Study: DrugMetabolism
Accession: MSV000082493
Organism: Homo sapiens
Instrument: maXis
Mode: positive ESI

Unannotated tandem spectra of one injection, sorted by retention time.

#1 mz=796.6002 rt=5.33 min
162.0017,64|183.0935,71|184.0711,999|209.0782,79|408.8763,79|520.7614,79|758.7331,74|793.4899,69|794.6235,96|796.6071,312

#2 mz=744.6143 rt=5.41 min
124.9929,97|184.0727,999|295.2085,94|345.2411,120|384.8070,108|431.2534,106|578.4105,83|688.7168,80|741.4135,94|742.1025,94

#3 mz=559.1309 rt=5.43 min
196.8604,30|225.0589,39|289.1786,25|301.2073,136|311.2923,52|357.0640,64|503.4485,31|549.0880,35|556.2831,26|559.1345,999

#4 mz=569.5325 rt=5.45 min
113.0774,18|125.0963,16|313.2861,26|317.2469,34|328.3445,18|551.5331,62|552.5199,31|553.4868,20|566.5776,45|569.5317,999

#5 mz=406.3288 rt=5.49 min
184.0733,59|188.0382,71|209.0784,65|237.0632,67|279.2740,103|317.2345,73|347.3318,65|360.3207,153|404.3127,59|406.3297,999

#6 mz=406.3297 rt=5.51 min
135.0383,92|184.0719,120|274.2365,112|290.1780,70|359.7820,97|360.3218,299|361.3251,127|404.2561,62|404.3942,77|406.3290,999

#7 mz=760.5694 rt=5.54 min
184.0717,999|185.0794,46|186.0777,12|317.0788,14|337.2701,18|359.2487,12|432.8582,15|506.3571,15|758.5692,32|758.9760,13

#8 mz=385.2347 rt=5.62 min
97.1003,81|127.0697,89|156.1354,89|191.1768,105|227.7661,97|287.1192,102|309.9488,107|338.3373,126|383.3262,184|385.2379,999

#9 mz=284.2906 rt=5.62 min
158.9830,65|215.8858,122|224.2420,75|236.9461,75|261.8899,62|262.8992,85|284.2921,999

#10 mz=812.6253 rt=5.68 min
146.9808,19|184.0719,999|185.0754,49|625.5121,21|749.5097,28|750.5075,21|808.5854,90|809.5862,100|810.6021,55|812.6198,541

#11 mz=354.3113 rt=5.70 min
77.0014,140|85.1032,142|103.0563,115|313.2916,517|314.2959,194|330.3239,140|331.3028,999|332.3046,148|333.0205,107|350.3124,142

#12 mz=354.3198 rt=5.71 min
77.0069,112|115.0552,149|131.0882,179|158.9620,92|295.2812,149|313.2890,188|331.2999,999|332.3088,195|349.3171,89|354.3177,507
